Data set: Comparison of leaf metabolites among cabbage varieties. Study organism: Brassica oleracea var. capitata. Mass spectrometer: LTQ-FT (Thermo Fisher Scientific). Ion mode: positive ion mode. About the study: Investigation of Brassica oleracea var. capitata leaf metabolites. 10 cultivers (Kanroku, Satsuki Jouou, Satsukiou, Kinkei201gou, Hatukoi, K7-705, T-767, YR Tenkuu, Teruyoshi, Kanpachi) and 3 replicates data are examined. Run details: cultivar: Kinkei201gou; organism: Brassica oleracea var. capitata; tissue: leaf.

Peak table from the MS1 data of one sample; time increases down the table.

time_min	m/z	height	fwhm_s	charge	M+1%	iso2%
38.68	309.998	2.0e4	30	-	-	-
38.68	852.561	1.2e4	32	-	-	-
38.68	376.021	1.0e4	16	-	-	-
38.68	696.468	8.1e3	26	-	-	-
38.72	1102.619	1.3e4	42	-	-	-
38.72	709.497	8.0e3	20	-	-	-
38.75	380.037	2.2e4	59	-	-	-
38.78	551.351	3.1e4	38	-	-	-
38.78	382.029	2.6e4	43	-	-	-
38.78	610.296	1.4e4	16	-	-	-
38.82	1146.754	1.3e4	63	-	-	-
38.82	728.366	1.0e4	14	-	-	-
38.85	478.292	4.3e4	8	1	35	-
38.85	1102.633	8.8e3	14	-	-	-
38.85	469.339	8.8e3	22	-	-	-
38.85	338.334	8.0e3	36	-	-	-
38.88	609.291	4.4e4	20	-	-	-
38.88	267.236	8.7e3	18	-	-	-
38.91	843.454	1.5e4	47	-	-	-
38.91	377.047	1.4e4	47	-	-	-
38.91	343.266	1.2e4	24	-	-	-
38.91	711.484	9.2e3	12	-	-	-
38.95	818.413	2.6e4	99	-	-	-
38.98	574.491	7.9e3	18	-	-	-
39.01	327.271	1.3e4	24	-	-	-
39.05	253.086	3.7e4	45	-	-	-
39.05	339.345	1.6e4	32	-	-	-
39.08	729.526	1.2e4	36	-	-	-
39.08	223.516	1.2e4	34	-	-	-
39.08	833.500	1.2e4	165	-	-	-
39.08	724.508	7.9e3	32	-	-	-
39.11	308.000	2.5e4	22	-	-	-
39.11	712.489	1.4e4	16	-	-	-
39.11	726.377	1.3e4	87	-	-	-
39.11	707.493	9.9e3	45	-	-	-
39.14	1126.686	1.6e4	28	-	-	-
39.14	389.111	1.4e4	61	-	-	-
39.18	249.206	2.0e4	18	-	-	-
39.18	1101.632	8.6e3	26	-	-	-
39.21	612.208	2.3e4	45	-	-	-
39.21	628.194	1.0e4	10	-	-	-
39.21	724.477	1.0e4	24	-	-	-
39.24	308.000	2.3e4	18	-	-	-
39.24	378.018	1.1e4	79	-	-	-
39.28	685.466	9.4e3	37	-	-	-
39.31	740.521	8.3e3	20	-	-	-
39.31	267.236	7.9e3	16	-	-	-
39.38	381.035	3.8e4	20	-	-	-
39.38	309.997	1.9e4	28	-	-	-
39.38	249.206	1.7e4	28	-	-	-
39.38	480.157	1.2e4	41	-	-	-
39.41	541.281	2.8e4	37	-	-	-
39.41	728.366	1.2e4	42	-	-	-
39.41	758.496	1.2e4	30	-	-	-
39.41	376.021	9.7e3	28	-	-	-
39.41	1134.747	9.7e3	20	-	-	-
39.41	235.185	7.8e3	79	-	-	-
39.41	266.227	7.6e3	45	-	-	-
39.44	339.345	3.0e4	22	-	-	-
39.44	378.019	1.4e4	20	-	-	-
39.44	1124.723	1.3e4	68	-	-	-
39.44	540.927	1.0e4	139	-	-	-
39.44	665.495	9.1e3	45	-	-	-
39.44	672.468	8.4e3	12	-	-	-
39.44	711.461	7.6e3	39	-	-	-
39.44	725.439	7.6e3	34	-	-	-
39.47	327.271	1.5e4	22	-	-	-
39.47	198.185	8.6e3	18	-	-	-
39.47	725.475	7.7e3	24	-	-	-
39.51	1315.739	1.2e4	20	-	-	-
39.54	309.997	1.8e4	8	-	-	-
39.54	836.537	1.5e4	18	-	-	-
39.54	608.268	1.1e4	16	-	-	-
39.54	341.250	9.9e3	10	-	-	-
39.54	1118.794	8.4e3	66	-	-	-
39.57	1218.777	1.2e4	26	-	-	-
39.61	852.561	1.6e4	43	-	-	-
39.61	833.473	1.0e4	173	-	-	-
39.64	339.345	2.8e4	18	-	-	-
39.64	545.943	1.3e4	39	-	-	-
39.67	672.416	2.5e4	6	-	-	-
39.67	610.211	1.4e4	29	-	-	-
39.67	615.404	1.2e4	20	-	-	-
39.67	223.513	1.2e4	25	-	-	-
39.67	353.724	1.1e4	10	-	-	-
39.70	541.281	3.5e4	60	-	-	-
39.70	382.029	2.8e4	49	-	-	-
39.70	1147.754	9.7e3	26	-	-	-
39.74	612.289	1.2e4	30	-	-	-
39.77	309.997	1.7e4	18	-	-	-
39.77	574.490	1.2e4	29	-	-	-
39.77	1123.749	1.1e4	153	-	-	-
39.77	1119.766	8.5e3	42	-	-	-
39.77	729.525	7.6e3	14	-	-	-
39.80	1102.569	1.1e4	13	-	-	-
39.80	379.046	8.6e3	28	-	-	-
39.83	480.156	1.3e4	28	-	-	-
39.83	1101.767	9.9e3	39	-	-	-
39.83	834.503	8.3e3	25	-	-	-
39.87	315.093	1.5e4	145	-	-	-
